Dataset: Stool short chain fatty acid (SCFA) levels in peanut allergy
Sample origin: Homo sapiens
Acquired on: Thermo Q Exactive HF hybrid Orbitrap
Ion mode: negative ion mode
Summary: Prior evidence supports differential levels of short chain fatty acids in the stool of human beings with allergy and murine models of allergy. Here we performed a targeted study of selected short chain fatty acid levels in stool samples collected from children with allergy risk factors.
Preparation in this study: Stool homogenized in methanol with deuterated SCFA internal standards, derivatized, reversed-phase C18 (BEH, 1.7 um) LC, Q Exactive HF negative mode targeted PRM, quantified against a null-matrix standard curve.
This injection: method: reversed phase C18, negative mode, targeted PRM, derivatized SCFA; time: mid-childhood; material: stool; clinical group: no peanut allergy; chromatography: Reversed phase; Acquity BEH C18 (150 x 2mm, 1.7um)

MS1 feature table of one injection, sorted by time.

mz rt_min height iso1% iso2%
159.0848 4.84 5.4e3 - -
181.9169 4.84 5.4e3 - -
277.9369 4.84 5.3e3 - -
329.9374 4.84 5.2e3 - -
323.9643 4.85 7.2e3 - -
339.0580 4.85 6.9e3 - -
468.8972 4.85 6.2e3 - -
194.9882 4.85 6.2e3 - -
231.8712 4.85 5.9e3 - -
278.8534 4.85 5.8e3 - -
369.9221 4.85 5.6e3 - -
385.9392 4.85 5.5e3 - -
255.9219 4.85 5.0e3 - -
216.9092 4.85 4.8e3 - -
206.0568 4.85 4.8e3 - -
189.8701 4.85 4.7e3 - -
223.0915 4.85 4.5e3 - -
401.9258 4.85 4.1e3 - -
235.9903 4.85 1.5e4 - -
207.9841 4.85 7.9e3 - -
288.9368 4.85 7.5e3 - -
181.0157 4.85 6.5e3 - -
405.8767 4.85 6.4e3 - -
201.9057 4.85 5.9e3 - -
363.8761 4.85 5.6e3 - -
445.8320 4.85 5.6e3 - -
373.9056 4.85 5.2e3 - -
247.8848 4.85 5.1e3 - -
213.0224 4.85 4.9e3 - -
226.8975 4.85 4.9e3 - -
211.0972 4.85 4.8e3 - -
194.9266 4.85 4.7e3 - -
372.9029 4.86 8.0e3 - -
160.8412 4.86 5.4e3 - -
316.8876 4.86 4.0e3 - -
268.9073 4.86 3.8e3 - -
171.0193 4.87 6.7e3 - -
169.0863 4.87 4.5e3 - -
255.9510 4.87 4.5e3 - -
227.0385 4.88 6.6e3 - -
157.0862 4.88 5.7e3 - -
223.9179 4.88 4.3e3 - -
248.9094 4.88 5.5e3 - -
199.0971 4.88 4.7e3 - -
256.9208 4.88 4.6e3 - -
296.8905 4.88 4.0e3 - -
154.9457 4.89 4.3e3 - -
235.8611 4.89 1.5e4 - -
157.8715 4.89 8.7e3 - -
198.0461 4.89 6.2e3 - -
328.8948 4.89 5.7e3 - -
334.8808 4.89 5.7e3 - -
215.9263 4.89 5.1e3 - -
218.9701 4.89 4.5e3 - -
344.8222 4.89 4.4e3 - -
395.9616 4.89 4.2e3 - -
333.8389 4.90 5.4e3 - -
261.9199 4.90 4.6e3 - -
231.8631 4.90 4.2e3 - -
383.8517 4.90 4.0e3 - -
249.9421 4.90 3.9e3 - -
170.8325 4.90 4.7e3 - -
326.0633 4.90 2.0e4 - -
163.0393 4.90 5.1e3 - -
299.8415 4.90 3.8e3 - -
157.8715 4.91 8.9e3 - -
194.9460 4.91 5.9e3 - -
235.9907 4.91 1.4e4 - -
174.9966 4.91 7.4e3 - -
207.9843 4.91 7.1e3 - -
171.8312 4.91 6.0e3 - -
199.8045 4.91 5.7e3 - -
194.9365 4.91 5.5e3 - -
320.8645 4.91 5.1e3 - -
278.8535 4.91 5.1e3 - -
255.9219 4.91 4.7e3 - -
277.9066 4.91 4.4e3 - -
252.8834 4.91 3.9e3 - -
390.8749 4.91 3.9e3 - -
353.8569 4.92 6.0e3 - -
320.8912 4.92 5.1e3 - -
327.8596 4.92 5.0e3 - -
363.8762 4.92 4.8e3 - -
249.0307 4.92 4.5e3 - -
250.9157 4.92 4.1e3 - -
295.9055 4.92 4.0e3 - -
288.9534 4.92 3.7e3 - -
337.1158 4.93 1.0e4 - -
372.9026 4.93 8.9e3 - -
385.9393 4.93 5.0e3 - -
160.9146 4.93 4.6e3 - -
204.9663 4.94 5.0e3 - -
249.9187 4.94 4.4e3 - -
171.1020 4.95 6.7e3 - -
196.8942 4.95 4.7e3 - -
316.8490 4.95 4.6e3 - -
264.9286 4.95 4.2e3 - -
180.9228 4.95 6.7e3 - -
393.8498 4.95 5.5e3 - -
263.8895 4.95 5.2e3 - -
